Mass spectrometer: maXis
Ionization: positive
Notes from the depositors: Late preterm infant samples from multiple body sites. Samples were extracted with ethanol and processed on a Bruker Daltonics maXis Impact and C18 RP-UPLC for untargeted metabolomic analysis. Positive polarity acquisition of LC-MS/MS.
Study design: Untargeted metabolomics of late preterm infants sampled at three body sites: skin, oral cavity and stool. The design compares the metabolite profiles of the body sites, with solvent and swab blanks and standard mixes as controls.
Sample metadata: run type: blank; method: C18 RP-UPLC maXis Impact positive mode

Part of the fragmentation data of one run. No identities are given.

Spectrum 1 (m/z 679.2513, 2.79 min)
337.1049/58
338.1105/9
365.1368/100
366.1406/26
367.1423/3
391.0886/2

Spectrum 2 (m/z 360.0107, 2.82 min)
105.0330/76
106.0363/10
149.0554/5
163.0756/100
164.0798/13
178.9990/5
215.0244/7

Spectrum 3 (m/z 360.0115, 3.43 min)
105.0343/93
106.0357/11
149.0615/6
163.0762/100
164.0783/21
197.0138/6
245.0685/17
261.0422/9
263.0776/6

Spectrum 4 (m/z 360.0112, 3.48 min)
105.0338/67
106.0384/8
143.0956/16
159.0659/26
163.0763/100
164.0777/13
202.1049/15
215.0261/11
216.1247/26
217.1270/12

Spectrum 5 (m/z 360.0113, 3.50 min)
99.0443/7
105.0333/79
106.0370/8
115.0412/11
123.1166/8
159.0658/14
163.0754/100
164.0783/12
202.1088/26
216.1215/25

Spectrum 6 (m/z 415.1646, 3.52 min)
149.0607/4
189.0427/5
209.0506/4
227.0592/30
245.0696/91
246.0737/11
263.0802/100
264.0838/11
281.0934/7
415.1622/7

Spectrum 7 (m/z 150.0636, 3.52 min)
77.0401/26
95.0492/29
96.0540/3
105.0351/100
106.0422/7
150.0616/3

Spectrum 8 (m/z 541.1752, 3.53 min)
227.0593/21
245.0704/80
246.0737/10
263.0818/100
264.0843/8
281.0922/6
371.0810/16
389.0903/13
419.1389/11
541.1760/53

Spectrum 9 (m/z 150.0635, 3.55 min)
77.0389/19
95.0492/40
96.0545/4
105.0353/100
106.0383/12

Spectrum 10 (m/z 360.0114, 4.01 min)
105.0335/71
106.0363/4
163.0755/100
164.0799/11

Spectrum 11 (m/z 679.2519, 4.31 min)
337.1064/52
338.1103/9
365.1369/100
366.1404/21
367.1418/3

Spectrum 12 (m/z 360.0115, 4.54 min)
105.0342/87
106.0372/4
163.0759/100
164.0791/11
215.0221/5

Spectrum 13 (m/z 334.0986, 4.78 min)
105.0340/27
106.0375/3
149.0602/100
150.0645/11
179.0006/2
197.0125/3
215.0244/4

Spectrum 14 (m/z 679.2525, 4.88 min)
243.0998/2
337.1049/51
338.1097/11
365.1378/100
366.1402/22
367.1428/3

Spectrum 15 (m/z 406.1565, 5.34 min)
93.0704/17
105.0704/100
106.0734/8
121.0652/56
153.0328/11
161.0140/7
166.0410/9
175.0454/8
185.0130/8
203.0246/11

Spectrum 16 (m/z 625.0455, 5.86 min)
393.9724/2
455.9893/2
475.9960/3
477.9914/4
540.0090/11
558.0187/4
622.0319/100
623.0345/18

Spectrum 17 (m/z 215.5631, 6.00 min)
56.9667/8
77.0405/15
95.0499/12
105.0352/84
106.0384/7
117.0012/10
160.9924/29
179.0028/53
197.0133/100

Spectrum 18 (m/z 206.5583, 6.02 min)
77.0409/19
95.0505/19
105.0347/100
117.0020/8
150.9854/11
160.9924/17
168.9946/12
179.0026/37
197.0142/77
198.0180/11

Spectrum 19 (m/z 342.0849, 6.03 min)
105.0344/100
106.0367/8
149.0606/52
150.9849/19
163.0760/31
168.9946/10
195.0125/8
212.9854/18
239.0020/20
283.0279/21

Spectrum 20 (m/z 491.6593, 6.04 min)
105.0344/40
149.0606/66
215.0234/12
285.0667/10
334.0984/100
335.1018/14
371.0820/11
389.0923/9
475.1098/30
476.1148/8

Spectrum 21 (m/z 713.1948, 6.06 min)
149.0599/7
285.0651/4
337.1089/9
371.0845/6
389.0934/6
399.0775/100
400.0800/23
417.0886/68
418.0892/15
619.2269/4

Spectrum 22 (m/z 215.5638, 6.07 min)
77.0410/16
95.0483/27
105.0355/100
106.0393/13
119.0522/13
160.9923/9
179.0025/86
197.0133/99

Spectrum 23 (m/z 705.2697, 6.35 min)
184.0748/2
337.1069/16
365.1390/12
366.1399/2
391.1534/100
391.2485/7
392.1594/21
393.1587/4
407.0610/8
409.0593/5

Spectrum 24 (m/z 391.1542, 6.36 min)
149.0590/8
197.0141/7
215.0251/14
391.1532/100

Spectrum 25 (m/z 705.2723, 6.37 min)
337.1064/13
338.1088/3
365.1379/14
391.0890/4
391.1539/100
391.2466/5
392.1584/25
393.1624/5
407.0592/9
409.0607/2

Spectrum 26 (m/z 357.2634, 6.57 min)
105.0340/24
149.0613/6
163.0774/23
215.0222/6
355.2849/8
357.2635/100

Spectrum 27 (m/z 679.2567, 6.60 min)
335.1913/3
337.1070/100
338.1104/20
339.1114/3
353.2030/3
365.1381/81
366.1422/21
367.1456/3

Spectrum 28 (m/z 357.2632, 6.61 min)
105.0344/43
149.0587/6
163.0763/46
197.0129/5
355.2798/15
357.2641/100

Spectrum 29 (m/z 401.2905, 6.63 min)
105.0341/9
115.9593/5
133.9713/7
149.0607/26
197.0154/9
215.0231/31
267.0548/5
285.0639/7
399.3117/14
401.2897/100

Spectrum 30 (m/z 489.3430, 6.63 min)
105.0338/4
149.0582/4
197.0099/5
215.0237/10
285.0656/6
334.1003/8
391.0858/3
419.1866/5
437.1895/4
489.3430/100
